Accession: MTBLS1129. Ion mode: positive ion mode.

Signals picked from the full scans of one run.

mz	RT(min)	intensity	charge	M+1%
794.991	7.04	7.3e3	2	101
813.681	7.04	4.0e3	-	-
184.072	7.05	2.2e4	-	-
273.670	7.05	1.5e4	2	43
525.019	7.05	2.8e4	-	-
294.186	7.05	1.8e4	2	42
527.484	7.05	1.7e4	-	-
528.913	7.05	1.5e4	-	-
839.523	7.05	7.2e3	1	61
527.596	7.05	7.0e3	-	-
375.215	7.05	6.7e3	3	71
312.160	7.05	5.8e3	2	35
177.957	7.05	5.5e3	-	-
281.964	7.05	4.6e3	-	-
282.673	7.06	3.1e4	-	-
805.024	7.06	2.8e4	2	99
552.333	7.06	2.2e4	2	50
530.378	7.06	1.7e4	-	-
808.026	7.06	1.4e4	1	66
311.163	7.06	1.0e4	2	36
553.326	7.06	1.0e4	2	58
303.193	7.06	9.5e3	2	47
291.650	7.06	8.6e3	-	-
283.664	7.06	7.8e3	-	-
797.035	7.06	6.6e3	2	101
272.656	7.06	5.7e3	-	-
314.028	7.06	4.5e3	-	-
847.515	7.06	4.4e3	2	98
831.027	7.06	4.3e3	2	112
814.008	7.06	4.0e3	2	93
535.356	7.06	2.4e4	2	96
554.335	7.06	1.5e4	2	64
289.647	7.06	4.8e3	-	-
571.303	7.06	4.6e3	2	69
396.381	7.06	4.6e3	-	-
593.813	7.06	4.5e3	-	-
546.778	7.07	3.1e4	-	-
323.640	7.07	1.6e4	2	31
592.347	7.07	1.3e4	1	41
626.300	7.07	1.1e4	1	30
546.897	7.07	8.1e3	-	-
600.402	7.07	6.4e3	1	33
585.832	7.07	5.6e3	2	49
388.204	7.07	4.4e3	-	-
614.333	7.07	9.6e3	1	35
630.303	7.07	6.8e3	-	-
631.329	7.08	2.8e4	1	25
646.278	7.08	1.8e4	1	48
625.312	7.08	1.7e4	-	-
614.340	7.08	1.1e4	1	30
332.626	7.08	7.8e3	-	-
315.650	7.08	6.9e3	2	43
724.534	7.09	4.5e3	-	-
478.328	7.10	9.1e3	-	-
234.037	7.11	5.1e3	-	-
834.602	7.11	4.1e3	-	-
214.917	7.12	9.5e3	-	-
125.085	7.12	8.1e3	-	-
167.012	7.12	5.9e3	-	-
354.283	7.12	4.2e3	-	-
530.321	7.13	1.7e4	1	23
367.318	7.13	8.0e3	-	-
297.237	7.13	4.2e3	-	-
217.104	7.14	7.3e3	-	-
588.345	7.14	5.3e3	-	-
372.273	7.14	5.0e3	1	28
472.360	7.14	4.8e3	-	-
412.778	7.14	4.1e3	-	-
550.624	7.15	1.8e4	-	-
450.307	7.15	7.2e3	-	-
149.082	7.15	4.8e3	-	-
513.297	7.15	4.4e3	-	-
286.681	7.15	4.2e3	-	-
488.357	7.15	2.3e4	-	-
634.337	7.15	8.1e3	1	35
303.667	7.15	5.1e3	-	-
706.529	7.16	7.9e3	1	36
229.139	7.16	5.4e3	-	-
184.985	7.17	7.7e3	-	-
143.957	7.17	7.2e3	-	-
261.130	7.17	5.5e3	-	-
339.289	7.17	5.2e3	-	-
369.352	7.17	4.7e3	-	-
507.272	7.17	2.2e4	-	-
428.333	7.17	6.0e3	1	32
125.082	7.18	8.8e3	-	-
234.040	7.18	6.1e3	-	-
134.117	7.18	5.1e3	-	-
341.178	7.19	2.2e4	1	20
588.338	7.19	5.5e3	-	-
325.200	7.19	4.6e3	-	-
574.380	7.19	4.5e3	-	-
359.151	7.20	7.5e3	-	-
388.394	7.20	6.6e3	1	31
829.547	7.20	6.1e3	-	-
889.519	7.20	6.0e3	-	-
856.569	7.20	4.8e3	-	-
768.576	7.20	4.6e3	-	-
865.524	7.20	4.2e3	-	-
285.221	7.20	1.1e4	1	25
567.275	7.20	7.3e3	-	-
534.302	7.21	1.0e4	-	-
506.293	7.21	9.7e3	-	-
567.268	7.21	6.7e3	-	-
513.265	7.21	5.3e3	2	65
271.616	7.21	4.1e3	-	-
484.249	7.21	1.9e4	-	-
447.283	7.21	6.7e3	-	-
976.615	7.21	4.9e3	1	62
479.244	7.21	4.6e3	-	-
253.652	7.22	2.3e4	-	-
478.323	7.22	1.2e4	2	30
261.640	7.22	1.1e4	-	-
716.593	7.22	9.9e3	1	49
706.591	7.22	9.5e3	-	-
463.251	7.22	9.1e3	-	-
746.600	7.22	7.0e3	-	-
736.940	7.22	5.5e3	2	86
504.778	7.22	5.0e3	1	44
669.422	7.22	4.9e3	1	41
717.958	7.22	4.5e3	1	57
496.285	7.22	4.4e3	2	71
908.541	7.22	4.4e3	1	68
392.292	7.22	2.8e4	1	20
450.333	7.22	2.7e4	1	22
466.942	7.22	2.6e4	-	-
469.111	7.22	2.5e4	-	-
477.314	7.22	2.2e4	2	47
788.609	7.22	1.5e4	-	-
470.547	7.22	1.4e4	-	-
953.622	7.22	1.3e4	1	59
265.166	7.22	1.2e4	2	45
502.262	7.22	1.1e4	1	18
987.567	7.22	1.0e4	1	51
468.106	7.22	8.3e3	-	-
991.612	7.22	8.1e3	1	51
425.302	7.22	7.7e3	1	32
926.553	7.22	7.1e3	1	48
744.571	7.22	4.9e3	-	-
471.836	7.23	1.2e4	-	-
423.285	7.23	1.1e4	1	27
975.612	7.23	1.1e4	-	-
506.300	7.23	1.0e4	-	-
282.143	7.23	8.4e3	-	-
744.579	7.23	4.4e3	-	-
813.683	7.24	9.4e3	-	-
563.274	7.24	4.1e3	-	-
508.605	7.24	1.2e4	-	-
273.663	7.25	8.9e3	-	-
463.258	7.25	8.2e3	-	-
507.331	7.25	5.3e3	2	56
274.673	7.25	1.0e4	-	-
565.263	7.25	8.0e3	-	-
510.622	7.25	5.0e3	-	-
283.137	7.26	1.0e4	-	-
473.297	7.26	5.2e3	-	-
798.539	7.26	6.7e3	-	-
741.532	7.26	5.3e3	1	70
445.119	7.26	4.3e3	1	43
354.295	7.27	9.7e3	-	-
835.658	7.27	6.8e3	1	53
889.527	7.27	6.8e3	1	50
755.535	7.27	6.1e3	-	-
865.519	7.27	4.7e3	-	-
282.635	7.27	3.0e4	-	-
564.262	7.27	3.0e4	-	-
104.106	7.27	1.1e4	-	-
867.540	7.27	1.1e4	1	55
485.113	7.27	8.9e3	1	45
728.567	7.27	6.7e3	-	-
538.386	7.27	5.7e3	-	-
893.554	7.27	4.6e3	-	-
421.269	7.28	9.1e3	-	-
868.541	7.28	4.9e3	-	-
560.373	7.28	4.0e3	-	-
582.233	7.28	8.6e3	1	33
317.176	7.28	6.7e3	-	-
477.227	7.28	5.5e3	-	-
586.243	7.29	5.3e3	-	-
335.152	7.29	5.0e3	-	-
526.547	7.29	1.5e4	-	-
229.142	7.29	5.4e3	-	-
340.391	7.30	1.2e4	-	-
751.410	7.30	8.9e3	-	-
478.331	7.31	9.7e3	-	-
265.653	7.31	8.2e3	-	-
234.037	7.31	6.2e3	-	-
492.568	7.31	1.3e4	-	-
265.650	7.31	7.9e3	-	-
487.250	7.31	4.9e3	-	-
417.239	7.32	7.3e3	-	-
371.762	7.32	4.9e3	-	-
534.389	7.32	8.4e3	1	29
530.296	7.32	4.7e3	-	-
337.272	7.33	1.3e4	-	-
377.266	7.33	1.1e4	1	26
570.275	7.33	9.4e3	-	-
355.287	7.33	7.5e3	-	-
526.425	7.33	4.0e3	-	-
263.237	7.33	1.6e4	1	18
